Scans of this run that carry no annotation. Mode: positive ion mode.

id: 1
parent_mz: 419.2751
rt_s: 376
mass_to_charge: [126.0282, 126.9594, 131.0738, 146.9835, 155.0653, 188.9200, 202.1012, 227.2845, 235.9932, 237.0339, 289.1260, 294.9216, 298.7898, 312.1611, 329.8432, 377.1163, 377.1472, 419.2746]
rel_int: [28, 21, 18, 18, 21, 19, 18, 21, 18, 18, 19, 24, 21, 19, 26, 19, 18, 100]

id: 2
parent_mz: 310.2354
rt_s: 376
mass_to_charge: [107.0487, 107.0663, 121.0596, 148.9908, 149.0550, 155.1387, 161.9804, 163.1121, 183.0786, 201.0076, 212.0563, 219.0177, 219.1735, 237.0213, 243.1060, 263.1306, 291.1262, 307.1543]
rel_int: [100, 18, 19, 22, 33, 16, 19, 18, 18, 21, 17, 19, 43, 18, 19, 22, 19, 30]

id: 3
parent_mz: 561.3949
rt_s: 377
mass_to_charge: [152.1610, 203.1780, 216.9801, 228.0325, 239.1471, 270.1934, 270.7728, 279.2021, 288.8996, 289.1398, 335.2188, 349.1685, 351.2282, 367.1689, 521.3835, 533.0232, 543.7651, 561.3945]
rel_int: [23, 16, 19, 15, 19, 16, 14, 14, 15, 13, 13, 13, 16, 14, 14, 16, 16, 100]

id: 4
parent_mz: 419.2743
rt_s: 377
mass_to_charge: [54.0792, 149.0225, 155.0728, 177.9897, 203.0901, 216.9879, 234.9947, 255.9836, 290.1458, 293.1382, 294.1363, 299.8404, 309.1445, 333.1666, 335.1896, 368.3480, 401.1662, 419.2748]
rel_int: [13, 15, 15, 16, 13, 16, 12, 13, 14, 22, 18, 13, 12, 15, 13, 12, 12, 100]

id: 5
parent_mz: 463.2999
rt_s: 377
mass_to_charge: [127.0358, 133.0570, 144.0378, 147.0488, 156.0798, 157.0760, 173.9686, 186.0863, 213.1331, 213.1622, 241.1593, 298.9587, 309.7887, 338.1733, 385.2967, 399.1237, 408.0080, 463.3022]
rel_int: [16, 13, 15, 18, 20, 13, 17, 17, 19, 14, 15, 14, 14, 14, 16, 16, 17, 100]

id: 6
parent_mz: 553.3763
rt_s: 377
mass_to_charge: [95.0873, 127.0649, 130.0642, 199.0964, 243.1434, 263.0211, 303.0299, 303.1423, 310.9669, 312.2353, 313.1803, 314.1867, 353.9640, 354.3400, 365.2375, 441.1723, 550.6325, 551.3550]
rel_int: [17, 19, 17, 18, 17, 16, 17, 23, 18, 17, 78, 18, 17, 16, 21, 19, 18, 100]

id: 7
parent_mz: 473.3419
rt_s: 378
mass_to_charge: [140.0785, 148.9933, 177.1145, 182.0998, 185.1339, 217.2029, 242.9169, 259.7549, 262.1180, 282.9694, 305.1611, 327.2243, 351.2057, 372.4542, 389.4018, 443.1350, 453.2773, 473.3428]
rel_int: [4, 4, 4, 4, 4, 5, 3, 5, 5, 4, 4, 3, 4, 5, 6, 4, 3, 100]

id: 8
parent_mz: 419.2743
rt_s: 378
mass_to_charge: [152.1536, 161.1431, 167.1378, 173.1321, 227.1227, 253.0083, 255.0862, 265.0812, 270.9070, 272.1336, 293.1357, 293.1710, 302.8877, 307.1483, 340.8541, 351.2915, 385.1715, 419.2733]
rel_int: [40, 32, 39, 38, 42, 28, 36, 32, 35, 34, 53, 41, 27, 46, 41, 28, 31, 100]

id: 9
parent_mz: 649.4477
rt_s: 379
mass_to_charge: [93.0718, 111.0424, 122.0955, 235.0007, 235.0495, 289.6950, 291.1094, 318.8856, 323.1077, 325.2686, 347.0368, 362.1212, 403.1897, 413.2146, 537.3844, 538.4175, 574.5040, 649.4519]
rel_int: [9, 10, 9, 10, 9, 10, 9, 9, 13, 9, 9, 14, 9, 9, 13, 11, 9, 100]

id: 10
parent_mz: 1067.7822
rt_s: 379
mass_to_charge: [130.0233, 215.8878, 263.1954, 288.9232, 296.0748, 313.1783, 314.1807, 315.1654, 345.9254, 373.1998, 404.3256, 458.2914, 537.4056, 538.3984, 553.3917, 554.3956, 555.3862, 556.3904]
rel_int: [22, 22, 24, 24, 21, 54, 25, 19, 20, 27, 19, 23, 29, 22, 100, 50, 23, 31]

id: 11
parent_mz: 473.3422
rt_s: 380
mass_to_charge: [95.0853, 109.0608, 150.0957, 161.9449, 162.9164, 226.1247, 232.1503, 233.0032, 283.2572, 307.9135, 343.1543, 367.2864, 368.3208, 368.3590, 407.6900, 410.6693, 453.8619, 473.3434]
rel_int: [14, 14, 12, 13, 14, 12, 12, 11, 15, 16, 13, 12, 12, 13, 11, 11, 11, 100]

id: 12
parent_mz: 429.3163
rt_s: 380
mass_to_charge: [45.9241, 109.0985, 120.9786, 141.1878, 174.0918, 216.1187, 219.1725, 261.1248, 262.1108, 311.3247, 334.3662, 340.2184, 341.2088, 368.3625, 370.2256, 385.4291, 425.3426, 429.3138]
rel_int: [10, 8, 10, 8, 8, 8, 10, 8, 10, 9, 9, 7, 8, 7, 8, 9, 8, 100]

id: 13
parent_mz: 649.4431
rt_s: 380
mass_to_charge: [107.0766, 136.1210, 221.0032, 254.9462, 259.1135, 260.1202, 270.1048, 315.2032, 358.9086, 387.2112, 404.1732, 426.9368, 433.1237, 505.0072, 521.7375, 537.3992, 539.4012, 649.4479]
rel_int: [18, 13, 12, 14, 13, 13, 16, 16, 15, 16, 19, 15, 17, 13, 14, 39, 16, 100]

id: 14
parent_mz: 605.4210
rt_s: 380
mass_to_charge: [162.9317, 195.0670, 197.0960, 221.1867, 238.9684, 261.1391, 267.1233, 332.9084, 362.9811, 399.4295, 449.2982, 460.1933, 495.8442, 496.2787, 525.3854, 537.3676, 568.7979, 605.4185]
rel_int: [14, 17, 9, 7, 9, 7, 9, 9, 9, 7, 9, 9, 9, 8, 7, 11, 8, 100]

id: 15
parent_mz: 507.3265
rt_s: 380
mass_to_charge: [49.9416, 104.9331, 121.0027, 130.0647, 131.0681, 143.0694, 154.0572, 247.1191, 248.1311, 257.1086, 259.1184, 327.1269, 348.0235, 371.1585, 416.9652, 429.3460, 505.3521, 507.3258]
rel_int: [22, 20, 19, 100, 19, 18, 16, 43, 18, 14, 45, 15, 18, 16, 17, 15, 22, 20]

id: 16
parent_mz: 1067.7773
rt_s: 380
mass_to_charge: [263.1984, 279.9972, 313.1743, 315.1748, 328.2185, 367.1376, 469.8805, 525.2029, 531.4109, 537.4072, 540.3724, 550.4077, 553.3843, 554.3876, 555.3824, 556.1286, 556.3539, 729.2955]
rel_int: [11, 11, 63, 15, 9, 8, 9, 11, 10, 9, 9, 11, 100, 21, 20, 12, 11, 9]

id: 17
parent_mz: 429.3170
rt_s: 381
mass_to_charge: [96.9380, 109.0275, 110.1109, 158.1503, 202.9962, 209.1504, 216.1128, 238.2182, 258.1660, 277.1701, 311.2930, 324.2282, 329.1242, 385.1751, 388.2436, 391.1826, 426.2872, 429.3155]
rel_int: [15, 19, 15, 15, 16, 16, 20, 17, 15, 15, 23, 15, 16, 17, 15, 15, 16, 100]

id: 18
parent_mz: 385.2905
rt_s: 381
mass_to_charge: [116.1073, 126.0192, 144.8820, 149.1268, 181.0884, 196.9199, 211.0516, 234.9944, 236.0359, 300.1778, 310.3070, 339.2718, 344.2021, 354.2819, 360.9854, 364.2297, 382.1770, 385.2901]
rel_int: [10, 13, 12, 18, 13, 15, 11, 24, 14, 14, 11, 10, 15, 13, 17, 10, 14, 100]

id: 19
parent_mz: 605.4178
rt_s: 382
mass_to_charge: [125.9812, 161.9499, 162.9697, 171.0822, 192.9600, 206.1361, 321.2497, 330.1541, 334.8868, 369.3490, 393.1573, 437.1218, 440.8583, 444.8877, 503.3982, 537.3921, 602.3499, 605.4236]
rel_int: [23, 22, 22, 30, 23, 24, 22, 23, 30, 22, 26, 23, 22, 23, 24, 41, 26, 100]

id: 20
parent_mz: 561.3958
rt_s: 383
mass_to_charge: [171.9424, 202.0814, 220.9322, 225.1113, 247.0944, 293.2832, 311.1456, 347.7711, 352.1759, 442.9085, 461.0392, 462.1852, 475.2934, 500.1348, 521.2694, 553.9014, 559.3909, 561.3884]
rel_int: [22, 20, 37, 23, 28, 27, 20, 24, 21, 29, 26, 28, 28, 22, 28, 24, 24, 100]

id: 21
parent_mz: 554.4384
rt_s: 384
mass_to_charge: [102.0914, 103.0960, 115.0375, 123.1172, 124.1181, 145.1266, 226.1458, 259.8767, 283.2614, 284.2659, 340.3204, 340.3874, 341.3238, 366.3397, 367.3309, 367.3590, 447.2040, 554.4402]
rel_int: [14, 8, 9, 13, 5, 6, 5, 6, 37, 12, 100, 5, 21, 9, 5, 5, 5, 5]

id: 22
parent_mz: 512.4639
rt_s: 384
mass_to_charge: [64.0691, 105.0395, 115.0204, 116.0280, 129.0930, 133.0268, 143.0159, 147.1187, 161.0249, 175.9799, 230.1350, 236.8716, 267.0453, 290.9531, 311.2904, 312.2975, 368.3518, 369.3491]
rel_int: [20, 19, 18, 19, 20, 18, 70, 20, 28, 20, 19, 18, 20, 19, 32, 24, 100, 36]

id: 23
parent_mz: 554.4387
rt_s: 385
mass_to_charge: [102.0898, 115.0396, 119.9475, 123.1171, 130.0641, 140.0007, 202.0022, 237.9603, 283.2631, 284.2669, 300.2902, 301.2583, 313.1830, 340.3188, 341.3188, 366.3377, 375.8497, 551.3486]
rel_int: [10, 16, 10, 10, 12, 10, 14, 11, 47, 27, 17, 11, 23, 100, 28, 14, 10, 16]

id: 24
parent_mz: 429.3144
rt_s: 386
mass_to_charge: [126.9527, 151.9449, 168.9982, 172.0364, 184.1953, 186.9255, 215.1251, 219.9246, 234.9976, 236.9850, 252.9988, 285.1800, 307.8648, 311.2932, 337.1673, 366.9319, 386.2268, 429.3139]
rel_int: [10, 11, 11, 15, 10, 12, 10, 11, 8, 15, 9, 9, 12, 9, 8, 8, 9, 100]

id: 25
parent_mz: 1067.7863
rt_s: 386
mass_to_charge: [160.0710, 249.8837, 260.9431, 263.1991, 313.1815, 314.1859, 315.1892, 329.2183, 428.1532, 441.8454, 537.3782, 553.3880, 554.3880, 555.3830, 557.3922, 593.6672, 693.6859, 811.7185]
rel_int: [13, 14, 14, 20, 90, 25, 12, 17, 11, 13, 39, 100, 43, 17, 15, 11, 13, 12]

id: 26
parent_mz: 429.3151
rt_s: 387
mass_to_charge: [81.8784, 102.0881, 123.1137, 145.0859, 158.1079, 159.0051, 194.0870, 202.1154, 216.9858, 221.8059, 234.9976, 257.1885, 301.2480, 313.1994, 328.1862, 334.2172, 368.3477, 429.3157]
rel_int: [10, 8, 11, 10, 13, 8, 8, 8, 10, 8, 10, 9, 10, 11, 11, 9, 10, 100]

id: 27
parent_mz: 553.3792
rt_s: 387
mass_to_charge: [102.0941, 116.0452, 117.9569, 118.9621, 151.1476, 195.1397, 215.9521, 216.9799, 263.1995, 277.8069, 280.1911, 283.2641, 284.2661, 313.1812, 313.9713, 314.1865, 340.3191, 405.7755]
rel_int: [34, 24, 25, 33, 30, 25, 26, 30, 25, 25, 26, 59, 28, 100, 25, 33, 70, 26]

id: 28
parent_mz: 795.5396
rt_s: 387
mass_to_charge: [165.0907, 177.0032, 214.9267, 231.0842, 234.9762, 241.7827, 363.9603, 373.1112, 384.0980, 450.7932, 534.8917, 537.3923, 538.3937, 707.2289, 717.3854, 762.9632, 793.5019, 795.5445]
rel_int: [14, 11, 13, 14, 13, 16, 12, 12, 13, 14, 20, 29, 13, 11, 14, 14, 12, 100]

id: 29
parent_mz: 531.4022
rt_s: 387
mass_to_charge: [61.0203, 102.1263, 105.0011, 115.0210, 124.1095, 134.9879, 143.0160, 156.0847, 177.0217, 228.1977, 234.9900, 274.1862, 363.1292, 365.1954, 368.1759, 385.1743, 403.1849, 432.1304]
rel_int: [23, 21, 25, 40, 24, 22, 100, 29, 26, 27, 38, 22, 22, 24, 22, 59, 28, 28]

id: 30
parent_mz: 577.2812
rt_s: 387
mass_to_charge: [50.9695, 232.0944, 233.1045, 240.9581, 274.1401, 275.1428, 276.1468, 288.1494, 289.1624, 292.1494, 318.1589, 321.1607, 409.1465, 427.2208, 547.2732, 575.3705, 575.4171, 577.2808]
rel_int: [6, 17, 5, 16, 100, 14, 12, 10, 14, 8, 8, 6, 8, 5, 5, 7, 9, 49]

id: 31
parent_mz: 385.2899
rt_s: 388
mass_to_charge: [97.0616, 100.9450, 116.1074, 127.8918, 157.0859, 158.0954, 183.9901, 199.9903, 231.8169, 234.9884, 243.8328, 244.2525, 309.2038, 329.9590, 331.1858, 355.2231, 372.1891, 385.2917]
rel_int: [10, 9, 9, 9, 11, 10, 10, 10, 15, 11, 9, 10, 11, 10, 10, 9, 10, 100]

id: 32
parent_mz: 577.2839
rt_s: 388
mass_to_charge: [77.9500, 168.9334, 175.0665, 212.7989, 226.8047, 232.0941, 233.1017, 240.9576, 274.1406, 275.1446, 276.1547, 288.1548, 289.1614, 290.1703, 292.1527, 491.7090, 575.4116, 577.2864]
rel_int: [10, 16, 8, 9, 10, 12, 17, 17, 100, 10, 13, 11, 18, 10, 10, 8, 10, 29]

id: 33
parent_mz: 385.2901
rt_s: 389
mass_to_charge: [120.0565, 130.0572, 137.0398, 143.0788, 148.9859, 163.0282, 173.1058, 177.1355, 185.0146, 198.1200, 224.0077, 230.1561, 259.1206, 314.7193, 318.8214, 369.1311, 370.3443, 385.2897]
rel_int: [29, 21, 25, 22, 22, 21, 25, 23, 22, 23, 21, 20, 19, 33, 22, 20, 26, 100]

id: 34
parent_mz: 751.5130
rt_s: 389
mass_to_charge: [128.9135, 129.9642, 134.9670, 146.9208, 200.9371, 262.7950, 307.0794, 377.1897, 387.1660, 413.6555, 527.2165, 534.3837, 537.3863, 539.3967, 617.3657, 617.8802, 748.2730, 751.5148]
rel_int: [12, 10, 12, 14, 13, 10, 9, 9, 12, 11, 11, 12, 11, 12, 9, 10, 9, 100]

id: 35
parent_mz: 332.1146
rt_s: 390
mass_to_charge: [82.0190, 119.0874, 142.0239, 143.0981, 157.0179, 164.1025, 167.0812, 173.0927, 183.0695, 195.1700, 217.0327, 221.0033, 237.1198, 238.0924, 238.1139, 240.2635, 266.1282, 290.1063]
rel_int: [26, 51, 26, 27, 32, 29, 26, 30, 27, 27, 30, 29, 27, 36, 47, 45, 100, 38]

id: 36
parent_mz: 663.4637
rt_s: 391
mass_to_charge: [107.0786, 115.0204, 162.9342, 209.1073, 259.1264, 355.8347, 359.7614, 382.8506, 440.2084, 481.2648, 510.6182, 537.3738, 577.3935, 598.3171, 616.1696, 628.4033, 661.4604, 663.4633]
rel_int: [2, 2, 2, 2, 3, 2, 3, 2, 2, 5, 2, 2, 2, 2, 3, 2, 2, 100]

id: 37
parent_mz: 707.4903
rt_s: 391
mass_to_charge: [107.9661, 126.1466, 179.1039, 233.9673, 235.0067, 237.9019, 247.2008, 332.9593, 336.1885, 516.3280, 518.1205, 537.3787, 580.0173, 589.3684, 596.4539, 607.2890, 705.4672, 707.4937]
rel_int: [13, 16, 13, 17, 17, 15, 15, 18, 13, 13, 13, 26, 15, 16, 13, 13, 13, 100]

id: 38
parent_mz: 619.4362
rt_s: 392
mass_to_charge: [126.9481, 198.9753, 240.9588, 242.9520, 329.2433, 385.1809, 409.1450, 435.2387, 463.1954, 471.9492, 517.8984, 577.6038, 578.3574, 579.3276, 585.4946, 586.2895, 588.7112, 619.4360]
rel_int: [4, 3, 9, 6, 3, 3, 3, 3, 3, 3, 3, 3, 3, 3, 3, 3, 3, 100]

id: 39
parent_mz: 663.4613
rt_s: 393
mass_to_charge: [130.0619, 133.0247, 133.0844, 160.0706, 187.8217, 259.1107, 275.0898, 324.0060, 324.0741, 339.9394, 382.0564, 389.1697, 496.2741, 537.4065, 537.9045, 546.9808, 551.3078, 663.4617]
rel_int: [14, 16, 13, 17, 15, 11, 14, 12, 13, 17, 14, 16, 18, 13, 18, 15, 12, 100]

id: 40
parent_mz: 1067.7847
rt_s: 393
mass_to_charge: [259.7065, 263.1926, 313.1800, 314.1754, 336.0497, 385.1790, 408.3613, 420.9780, 452.8066, 485.6766, 534.8759, 537.3867, 538.3994, 539.3925, 553.3842, 554.3041, 554.3784, 555.3743]
rel_int: [19, 32, 92, 13, 13, 13, 14, 14, 13, 18, 14, 34, 16, 20, 100, 15, 24, 23]

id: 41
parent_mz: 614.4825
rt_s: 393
mass_to_charge: [144.0376, 179.0266, 188.0810, 198.9696, 216.9885, 218.9839, 240.9501, 240.9770, 256.1170, 259.1711, 275.0534, 297.2916, 311.3035, 347.0884, 409.1621, 418.0836, 432.3246, 574.3937]
rel_int: [39, 41, 48, 40, 42, 36, 40, 39, 41, 66, 37, 46, 100, 54, 42, 41, 40, 39]

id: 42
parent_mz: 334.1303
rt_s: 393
mass_to_charge: [107.0468, 116.9710, 120.0412, 121.0632, 130.9120, 153.0681, 211.1028, 226.1846, 238.0947, 239.0945, 241.1454, 242.0891, 249.9213, 254.1269, 260.0586, 266.1237, 267.1245, 290.0899]
rel_int: [59, 59, 47, 97, 48, 50, 48, 47, 85, 56, 48, 47, 47, 53, 53, 100, 86, 52]

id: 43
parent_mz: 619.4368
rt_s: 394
mass_to_charge: [108.9216, 152.0725, 168.9388, 204.9919, 216.9946, 236.1156, 240.9580, 327.1224, 362.2422, 385.1714, 437.2386, 453.9511, 524.1409, 572.6305, 577.3337, 578.3377, 605.1574, 619.4339]
rel_int: [3, 3, 4, 4, 4, 4, 11, 3, 5, 7, 6, 3, 4, 4, 4, 5, 4, 100]

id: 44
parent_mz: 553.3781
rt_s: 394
mass_to_charge: [119.9606, 121.1034, 133.0854, 158.0903, 200.1423, 217.9926, 251.0933, 262.9596, 291.9453, 301.0269, 313.1756, 317.3023, 333.1482, 366.3450, 366.6841, 404.1573, 519.7801, 551.4310]
rel_int: [40, 54, 52, 56, 56, 40, 48, 39, 39, 43, 100, 45, 41, 45, 48, 47, 50, 44]

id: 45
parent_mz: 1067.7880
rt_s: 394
mass_to_charge: [275.8431, 309.1548, 313.1797, 314.1833, 317.8201, 381.8738, 385.1714, 415.8322, 430.7661, 537.3896, 543.8761, 549.2738, 552.7686, 553.3836, 554.3873, 555.4023, 555.4391, 556.3773]
rel_int: [19, 14, 66, 24, 14, 17, 16, 14, 21, 47, 16, 15, 14, 100, 57, 17, 14, 23]

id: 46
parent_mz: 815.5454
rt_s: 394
mass_to_charge: [184.8956, 287.2407, 298.1539, 299.1547, 302.1433, 305.1781, 312.0557, 330.1108, 332.1898, 377.1357, 486.5150, 494.9717, 518.5330, 531.7002, 537.3903, 538.3979, 539.4015, 539.4406]
rel_int: [13, 11, 48, 26, 13, 14, 12, 11, 18, 13, 12, 11, 13, 11, 100, 37, 13, 12]

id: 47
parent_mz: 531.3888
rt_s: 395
mass_to_charge: [105.0016, 133.0363, 143.0156, 209.0469, 216.9852, 224.9083, 234.9945, 295.7050, 313.6822, 343.7483, 349.1725, 366.3221, 385.1689, 387.2092, 401.4689, 407.2121, 446.3164, 531.3846]
rel_int: [9, 4, 10, 4, 9, 3, 4, 3, 3, 3, 3, 3, 4, 4, 3, 3, 3, 100]

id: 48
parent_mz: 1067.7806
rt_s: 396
mass_to_charge: [112.1082, 130.0777, 139.0814, 186.0177, 278.0524, 312.1764, 313.1830, 314.1943, 320.8575, 442.7704, 489.1218, 537.3906, 549.2615, 551.3562, 553.3818, 554.3975, 555.4625, 676.6602]
rel_int: [17, 25, 20, 19, 18, 19, 82, 20, 22, 20, 18, 36, 17, 18, 100, 62, 18, 18]

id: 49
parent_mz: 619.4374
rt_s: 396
mass_to_charge: [96.9694, 167.0168, 167.9751, 168.9361, 186.9500, 216.9876, 224.9531, 234.9920, 240.9577, 241.9603, 242.9567, 337.0978, 347.9940, 400.3252, 490.6813, 537.3951, 577.3228, 617.3214]
rel_int: [26, 26, 27, 28, 29, 42, 30, 41, 100, 37, 72, 29, 30, 30, 29, 37, 60, 27]

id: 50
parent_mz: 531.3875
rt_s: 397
mass_to_charge: [83.9171, 98.9591, 104.9985, 129.0536, 143.0155, 150.1421, 155.0594, 177.0328, 191.1011, 193.1343, 216.9815, 234.9960, 243.1619, 257.1885, 358.8861, 385.9999, 469.9712, 531.3834]
rel_int: [2, 2, 10, 2, 6, 2, 3, 2, 2, 3, 4, 4, 2, 2, 2, 3, 2, 100]

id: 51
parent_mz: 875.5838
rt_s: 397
mass_to_charge: [176.0432, 189.1239, 227.9512, 259.1681, 315.2316, 321.7602, 359.2331, 361.1762, 361.2107, 362.1867, 364.1615, 372.1545, 403.1616, 488.4090, 536.8666, 537.3895, 538.3948, 539.3924]
rel_int: [9, 22, 11, 9, 12, 11, 10, 49, 12, 26, 9, 10, 10, 10, 9, 100, 40, 15]

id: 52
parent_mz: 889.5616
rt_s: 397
mass_to_charge: [243.9913, 245.1024, 250.9735, 272.1072, 330.9974, 375.2575, 376.2511, 377.1516, 377.2980, 379.2607, 405.0661, 459.1139, 537.3906, 538.2741, 538.3932, 539.3767, 553.3749, 573.3594]
rel_int: [16, 16, 19, 13, 12, 14, 12, 15, 13, 15, 15, 18, 100, 12, 52, 17, 15, 14]

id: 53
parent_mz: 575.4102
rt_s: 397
mass_to_charge: [95.0853, 115.0140, 135.0063, 149.0272, 163.1503, 168.9344, 197.0569, 240.9552, 242.9548, 305.2859, 409.1442, 410.1453, 411.1738, 461.2615, 488.3166, 497.2148, 549.1992, 573.4213]
rel_int: [71, 59, 59, 83, 79, 73, 56, 57, 67, 67, 100, 89, 76, 56, 54, 59, 64, 75]

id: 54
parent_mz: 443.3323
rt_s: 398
mass_to_charge: [110.9732, 126.9482, 139.0815, 145.8301, 180.9494, 204.0271, 219.0224, 243.1682, 254.3175, 270.0657, 301.7492, 360.1883, 369.4335, 387.1663, 405.2386, 410.2100, 441.2516, 443.3332]
rel_int: [7, 5, 8, 9, 6, 8, 6, 8, 8, 8, 7, 6, 7, 8, 6, 6, 6, 100]

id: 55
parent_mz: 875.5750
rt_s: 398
mass_to_charge: [246.2881, 265.9634, 274.1632, 287.1228, 332.0014, 334.1772, 340.7879, 359.2031, 361.1782, 363.1976, 365.1309, 537.3969, 538.2097, 538.3942, 539.3974, 677.3078, 705.6210, 709.2631]
rel_int: [40, 31, 47, 33, 36, 36, 29, 36, 74, 45, 46, 100, 44, 38, 34, 34, 43, 39]

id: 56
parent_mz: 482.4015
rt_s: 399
mass_to_charge: [115.9659, 119.1055, 133.0868, 145.8950, 167.8385, 191.1452, 197.0905, 201.1630, 225.0371, 359.1277, 382.3642, 383.3807, 386.1722, 394.2359, 434.8365, 441.0635, 459.9077, 479.2941]
rel_int: [35, 44, 100, 32, 35, 49, 38, 35, 32, 41, 28, 30, 42, 33, 28, 35, 36, 36]

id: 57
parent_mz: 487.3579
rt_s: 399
mass_to_charge: [139.0510, 141.0649, 149.0418, 153.0855, 174.1260, 177.1621, 269.2290, 286.0310, 331.1569, 354.8631, 373.1920, 385.2613, 392.2584, 443.2900, 444.6782, 484.3751, 485.3656, 487.3532]
rel_int: [11, 7, 8, 8, 7, 8, 6, 7, 11, 8, 7, 7, 8, 8, 7, 9, 7, 100]

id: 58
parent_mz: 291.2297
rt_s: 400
mass_to_charge: [109.9356, 129.0695, 146.0753, 146.9884, 147.1260, 151.0948, 161.1026, 172.0312, 179.1066, 181.1127, 182.1105, 205.0319, 206.0249, 234.9000, 245.1960, 257.0896, 261.1843]
rel_int: [7, 17, 24, 23, 25, 21, 26, 23, 100, 5, 20, 23, 19, 14, 22, 7, 13]

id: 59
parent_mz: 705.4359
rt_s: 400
mass_to_charge: [175.0953, 188.1048, 189.1120, 371.1213, 424.1308, 449.3914, 480.1931, 536.2574, 537.2513, 550.2718, 592.3119, 593.3207, 606.3228, 648.3757, 649.3734, 662.3888, 674.3933, 675.3768]
rel_int: [16, 71, 18, 34, 14, 15, 43, 59, 15, 26, 21, 18, 19, 100, 42, 24, 29, 18]

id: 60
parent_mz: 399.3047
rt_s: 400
mass_to_charge: [44.9261, 123.1159, 135.1151, 138.8257, 144.9660, 147.1163, 160.0736, 216.9799, 217.0951, 239.1562, 302.1227, 312.8720, 313.2418, 356.2141, 371.8437, 379.3267, 396.3568, 399.3077]
rel_int: [8, 12, 12, 11, 10, 9, 10, 8, 9, 8, 9, 8, 8, 9, 10, 9, 8, 100]

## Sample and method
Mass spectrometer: maXis
Preparation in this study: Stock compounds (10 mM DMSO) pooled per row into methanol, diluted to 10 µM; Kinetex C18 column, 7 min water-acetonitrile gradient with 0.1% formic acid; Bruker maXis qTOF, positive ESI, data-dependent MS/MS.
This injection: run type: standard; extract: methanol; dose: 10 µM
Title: NIH Pharmacologically Active Library
MassIVE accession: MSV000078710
